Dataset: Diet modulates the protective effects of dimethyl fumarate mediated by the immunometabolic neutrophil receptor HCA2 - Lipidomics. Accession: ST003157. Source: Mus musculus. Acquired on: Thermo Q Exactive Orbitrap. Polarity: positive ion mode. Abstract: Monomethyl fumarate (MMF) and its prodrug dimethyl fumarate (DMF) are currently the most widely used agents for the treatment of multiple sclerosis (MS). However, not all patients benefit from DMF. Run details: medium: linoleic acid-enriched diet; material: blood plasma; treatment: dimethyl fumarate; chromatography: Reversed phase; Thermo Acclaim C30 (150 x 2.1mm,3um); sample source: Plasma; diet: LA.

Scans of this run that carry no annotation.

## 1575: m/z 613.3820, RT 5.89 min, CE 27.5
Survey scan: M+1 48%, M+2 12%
big peaks: 146.9822
mid-size peaks: 91.9532, 467.4087, 91.9481, 57.0700, 64.9620

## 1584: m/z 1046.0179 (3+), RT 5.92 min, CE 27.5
big peaks: 309.2797
mid-size peaks: 310.2837, 2676.2463, 1286.6012, 372.9148, 495.8116, 463.4055
small peaks: 313.4779, 391.9972, 221.4431

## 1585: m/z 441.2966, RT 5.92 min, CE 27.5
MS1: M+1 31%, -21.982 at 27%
big peaks: 441.2971, 91.9489
mid-size peaks: 91.9551, 284.1421

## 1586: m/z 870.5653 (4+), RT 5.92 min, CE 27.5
big peaks: 309.2795
mid-size peaks: 310.2830, 687.5005, 453.3256, 563.6656
small peaks: 388.2126

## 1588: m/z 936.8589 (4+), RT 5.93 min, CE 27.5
big peaks: 309.2791
mid-size peaks: 310.2852, 508.3234, 1445.2961, 298.6605

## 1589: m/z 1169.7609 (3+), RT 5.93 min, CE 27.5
big peaks: 309.2799, 3400.3662, 924.4354, 669.5146
mid-size peaks: 356.3873, 386.8430, 408.1537, 297.4836

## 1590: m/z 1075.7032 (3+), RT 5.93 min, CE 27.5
big peaks: 309.2796
mid-size peaks: 2740.6853, 2697.5005, 1829.3240, 693.0596, 954.2439, 662.9767, 459.9713, 489.6416, 280.1599

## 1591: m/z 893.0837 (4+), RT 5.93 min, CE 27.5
big peaks: 309.2807
mid-size peaks: 310.2824, 2342.2791, 1109.3900, 1450.2819, 729.1489, 1038.5211, 1438.5402, 246.3174

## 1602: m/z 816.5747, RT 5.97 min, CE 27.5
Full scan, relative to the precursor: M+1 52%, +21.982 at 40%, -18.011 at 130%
big peaks: 184.0739
mid-size peaks: 91.9507
small peaks: 133.0865, 86.0965, 565.4250, 309.2784, 89.0600, 675.4623, 378.2685, 607.3190

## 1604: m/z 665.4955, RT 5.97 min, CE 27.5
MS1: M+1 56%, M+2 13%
big peaks: 665.4998
mid-size peaks: 91.9546, 91.9484, 409.2565
small peaks: 564.5841, 405.3603, 280.0467, 126.0210, 74.9232, 228.9203

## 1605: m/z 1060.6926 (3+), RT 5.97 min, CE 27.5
big peaks: 309.2799
mid-size peaks: 1539.8694, 786.2424, 2207.7817, 1082.0953, 676.3741, 322.5339, 303.3602, 486.4986, 237.2604

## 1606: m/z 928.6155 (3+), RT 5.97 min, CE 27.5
big peaks: 309.2798
mid-size peaks: 1593.7375, 367.3051, 396.3685, 475.5993

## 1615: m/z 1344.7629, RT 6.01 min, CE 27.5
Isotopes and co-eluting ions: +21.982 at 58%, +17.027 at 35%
big peaks: 204.0875, 186.0766
mid-size peaks: 264.2705, 144.0658, 492.4772, 138.0551, 714.3018, 412.0247

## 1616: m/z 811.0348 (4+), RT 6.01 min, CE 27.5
big peaks: 309.2795
mid-size peaks: 310.2824
small peaks: 2011.6293, 283.2660, 521.1118, 243.3486, 280.6169

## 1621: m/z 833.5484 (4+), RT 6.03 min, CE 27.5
big peaks: 309.2792
mid-size peaks: 310.2844
small peaks: 3194.0469, 874.8785, 948.5829, 1265.8896, 748.4969, 1539.4606, 552.4850, 385.2195

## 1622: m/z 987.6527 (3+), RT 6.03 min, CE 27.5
big peaks: 309.2795
mid-size peaks: 310.2838
small peaks: 1511.4951, 1476.9475, 427.8366, 731.9554, 353.3024, 413.8761, 314.7207, 310.8387

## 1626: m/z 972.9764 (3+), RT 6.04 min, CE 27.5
big peaks: 309.2795
mid-size peaks: 310.2823
small peaks: 1820.2535, 1286.8838, 300.6331, 275.4679

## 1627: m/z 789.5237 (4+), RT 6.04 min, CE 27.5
big peaks: 309.2803
mid-size peaks: 310.2833
small peaks: 601.0640, 639.8447, 283.2646, 498.8100, 350.8965, 291.0441, 384.0010, 223.1471

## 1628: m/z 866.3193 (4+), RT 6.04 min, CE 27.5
big peaks: 309.2798
mid-size peaks: 310.2828, 2388.6455, 684.9752, 711.5552, 246.5340, 320.7154, 319.4185

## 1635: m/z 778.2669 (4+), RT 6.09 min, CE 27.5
big peaks: 309.2800
mid-size peaks: 310.2834, 2059.9146, 2380.2480, 489.7839
small peaks: 368.0885, 279.1046, 240.4440, 255.0202

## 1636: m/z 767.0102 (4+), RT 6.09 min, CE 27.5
big peaks: 309.2799
mid-size peaks: 699.4814, 2236.8062, 2606.6423, 2195.5327, 2060.8699, 544.8697, 228.7226, 234.8974

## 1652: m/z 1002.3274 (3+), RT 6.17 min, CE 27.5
big peaks: 309.2795
mid-size peaks: 310.2849
small peaks: 2836.2275, 642.1292, 1129.1222, 960.7568, 590.2274, 590.1114, 393.5608, 788.0483

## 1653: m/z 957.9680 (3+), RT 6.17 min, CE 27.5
big peaks: 309.2796
mid-size peaks: 310.2831
small peaks: 824.5549, 327.2052, 455.9454, 233.1721, 229.1277, 250.2289, 231.7554

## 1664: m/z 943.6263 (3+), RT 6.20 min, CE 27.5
big peaks: 309.2793
mid-size peaks: 310.2827
small peaks: 934.2683, 1652.2592, 1132.3750, 406.1430, 218.4069, 249.8333, 309.0883, 217.1054

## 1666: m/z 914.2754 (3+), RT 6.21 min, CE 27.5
big peaks: 309.2794
mid-size peaks: 2072.7278, 310.2818, 1016.9945, 1895.4052, 1058.1569, 594.7629
small peaks: 236.5126, 192.4890, 193.4340

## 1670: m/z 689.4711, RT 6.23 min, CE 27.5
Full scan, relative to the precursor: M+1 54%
big peaks: 321.1276, 91.9496
mid-size peaks: 689.4757, 474.2188, 148.9900, 464.2587, 174.9653, 242.9664

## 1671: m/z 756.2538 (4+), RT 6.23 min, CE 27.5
big peaks: 309.2806, 2955.3074
mid-size peaks: 1411.2421, 680.1752, 444.3685, 528.7545, 430.1720

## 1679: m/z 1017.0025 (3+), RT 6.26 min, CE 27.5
big peaks: 309.2793
mid-size peaks: 310.2849
small peaks: 1601.9766, 942.2216, 376.8157, 273.7381

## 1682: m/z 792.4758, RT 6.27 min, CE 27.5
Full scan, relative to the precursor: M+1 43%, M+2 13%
big peaks: 146.9822, 541.4243, 86.0970, 91.9541
mid-size peaks: 184.0739, 309.2794, 427.1480, 519.4376, 665.4091, 462.9050

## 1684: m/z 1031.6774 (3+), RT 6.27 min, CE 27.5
big peaks: 309.2794
mid-size peaks: 310.2840, 3019.5923, 1290.9130, 764.0423
small peaks: 787.0038, 292.5565, 238.4219

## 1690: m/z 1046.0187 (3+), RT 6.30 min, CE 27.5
big peaks: 309.2798
mid-size peaks: 1234.9125, 1212.3954, 1125.1720, 484.8158, 364.5512

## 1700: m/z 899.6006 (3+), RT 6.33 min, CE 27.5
big peaks: 309.2796
mid-size peaks: 310.2838, 2520.6584, 1896.0930, 1892.8325, 2137.1365
small peaks: 434.8632, 485.4218

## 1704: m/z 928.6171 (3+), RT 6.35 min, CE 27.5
big peaks: 309.2795
mid-size peaks: 310.2828
small peaks: 2657.3723, 779.2129, 999.5357, 475.5860, 666.6820, 280.7638, 293.4654

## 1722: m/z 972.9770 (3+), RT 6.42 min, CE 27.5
big peaks: 309.2793
mid-size peaks: 310.2832
small peaks: 651.0245, 806.5107, 372.2967, 473.8565, 329.0433, 262.0251

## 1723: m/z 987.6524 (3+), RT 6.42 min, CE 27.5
big peaks: 309.2794
mid-size peaks: 310.2842
small peaks: 1156.8430, 1177.2622, 707.6816, 416.7902, 374.1180, 244.7305, 296.9682, 252.2987

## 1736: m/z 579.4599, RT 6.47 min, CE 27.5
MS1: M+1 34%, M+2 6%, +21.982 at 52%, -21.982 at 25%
big peaks: 579.4615
mid-size peaks: 91.9507
small peaks: 216.2716, 524.0118, 67.9289, 98.0268, 106.0947, 67.0726

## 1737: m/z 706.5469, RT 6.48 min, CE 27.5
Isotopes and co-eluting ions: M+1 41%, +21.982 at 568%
big peaks: 184.0739
mid-size peaks: 91.9505, 526.4835, 555.2437, 680.3064, 609.5833, 185.0784
small peaks: 196.2505

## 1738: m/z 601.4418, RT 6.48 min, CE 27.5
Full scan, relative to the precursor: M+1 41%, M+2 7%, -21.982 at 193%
big peaks: 601.4424
mid-size peaks: 91.9497, 277.1408, 295.6757
small peaks: 527.4067, 198.8575, 273.3385, 129.1411, 170.0613, 134.1134

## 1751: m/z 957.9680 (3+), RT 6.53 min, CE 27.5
big peaks: 309.2795
mid-size peaks: 310.2833
small peaks: 1966.4591, 1657.1974, 1388.3899, 463.2631, 1171.0385, 438.7417, 495.7594, 644.5841

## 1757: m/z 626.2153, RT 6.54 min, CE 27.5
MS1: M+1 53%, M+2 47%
big peaks: 91.9511
mid-size peaks: 220.4887, 114.8079, 214.5191, 153.9402, 236.3407, 238.3634, 51.7050, 75.1032, 70.1341

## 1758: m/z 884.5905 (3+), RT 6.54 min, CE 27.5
big peaks: 309.2793
mid-size peaks: 1294.2368, 2120.1987, 1445.5918, 310.2842, 1448.0535, 1474.7063, 475.8667, 259.2200, 428.3172

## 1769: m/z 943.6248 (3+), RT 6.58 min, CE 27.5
big peaks: 309.2794
mid-size peaks: 310.2839, 875.4745
small peaks: 1958.7770, 2476.9321, 1044.4377, 468.0267, 519.8920, 813.2086, 226.6808

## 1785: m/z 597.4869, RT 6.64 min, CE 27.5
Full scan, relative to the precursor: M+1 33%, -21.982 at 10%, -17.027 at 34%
big peaks: 67.0546, 311.2594, 81.0701, 91.0545, 95.0857, 91.9495, 121.1013, 97.1016, 135.1169, 119.0859

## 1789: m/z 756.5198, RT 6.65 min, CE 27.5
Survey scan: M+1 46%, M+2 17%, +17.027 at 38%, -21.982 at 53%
big peaks: 756.5247, 184.0733
mid-size peaks: 620.4319, 91.9495, 91.9543, 208.9881, 432.4525, 168.9365, 98.9470, 288.8186

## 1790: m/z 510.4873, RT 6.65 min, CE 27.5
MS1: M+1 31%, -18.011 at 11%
big peaks: 91.9532, 60.0449, 510.4896, 282.2811, 300.2908
mid-size peaks: 218.7749, 469.3270, 104.9591, 176.8419, 248.0305

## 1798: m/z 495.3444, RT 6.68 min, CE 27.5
big peaks: 95.0860, 91.9547, 91.9489, 71.0859, 57.0702, 490.8265, 486.8026, 468.0566, 109.1014, 58.9711

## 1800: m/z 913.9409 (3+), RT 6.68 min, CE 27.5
big peaks: 309.2802
mid-size peaks: 1213.6991, 2272.4810, 310.2843, 750.4149, 1091.0332
small peaks: 362.2383

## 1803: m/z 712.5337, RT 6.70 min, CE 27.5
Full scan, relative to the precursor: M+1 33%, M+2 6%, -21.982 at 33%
big peaks: 712.5359
small peaks: 91.9537, 184.0748, 224.8798, 194.1425, 67.9635, 64.0207

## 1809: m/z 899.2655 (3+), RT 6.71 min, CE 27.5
big peaks: 309.2791
mid-size peaks: 1374.5123, 506.7091, 906.9204, 310.2836
small peaks: 235.5644

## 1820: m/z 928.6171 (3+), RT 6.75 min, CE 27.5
big peaks: 309.2797
mid-size peaks: 1879.0181, 310.2829

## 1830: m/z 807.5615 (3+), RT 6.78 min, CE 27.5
big peaks: 184.0741
mid-size peaks: 309.2779, 185.0768, 680.4653, 739.5418, 2264.7571, 2030.8906, 834.3180
small peaks: 681.8118, 793.0066

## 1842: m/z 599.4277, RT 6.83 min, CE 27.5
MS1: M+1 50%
big peaks: 599.4294
mid-size peaks: 91.9490, 575.8193, 517.0257, 529.9791

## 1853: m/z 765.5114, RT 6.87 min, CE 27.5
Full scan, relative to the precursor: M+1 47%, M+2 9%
big peaks: 514.4614, 638.4546
mid-size peaks: 86.0968, 146.9823, 697.5264
small peaks: 91.9515, 184.0740

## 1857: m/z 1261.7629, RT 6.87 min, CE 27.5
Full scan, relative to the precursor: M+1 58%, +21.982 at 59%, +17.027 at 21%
big peaks: 204.0876, 186.0772, 366.1395, 638.4583, 91.9489
mid-size peaks: 112.8462

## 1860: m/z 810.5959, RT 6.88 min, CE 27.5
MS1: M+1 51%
big peaks: 184.0742
mid-size peaks: 91.9495
small peaks: 91.9547, 86.0972, 667.4654, 568.7290, 146.9828, 139.9693, 141.1073

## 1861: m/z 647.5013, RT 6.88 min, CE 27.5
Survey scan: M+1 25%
big peaks: 184.0736
mid-size peaks: 91.9504, 99.0856
small peaks: 81.0700, 50.0789

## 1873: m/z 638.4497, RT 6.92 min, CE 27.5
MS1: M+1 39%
big peaks: 514.4606
mid-size peaks: 146.9822, 638.4516, 91.9521
small peaks: 474.4655, 514.5362, 116.0907, 99.9207, 608.1988, 82.9774

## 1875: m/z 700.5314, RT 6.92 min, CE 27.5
big peaks: 146.9823
mid-size peaks: 86.0967, 495.4417, 517.4149
small peaks: 641.4199, 516.4674, 211.2064, 515.4629, 413.2090, 95.0860

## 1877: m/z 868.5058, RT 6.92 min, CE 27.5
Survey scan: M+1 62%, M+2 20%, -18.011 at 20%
big peaks: 617.4553
mid-size peaks: 146.9822, 86.0968, 741.4487, 91.9501, 595.4704, 184.0741
small peaks: 800.5226, 494.8341, 353.8814

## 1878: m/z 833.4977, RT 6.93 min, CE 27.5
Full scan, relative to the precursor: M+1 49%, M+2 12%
big peaks: 514.4630, 638.4525, 184.0741, 91.9509
mid-size peaks: 86.0968, 697.5249, 395.9584, 146.9820, 735.3995
small peaks: 402.8180
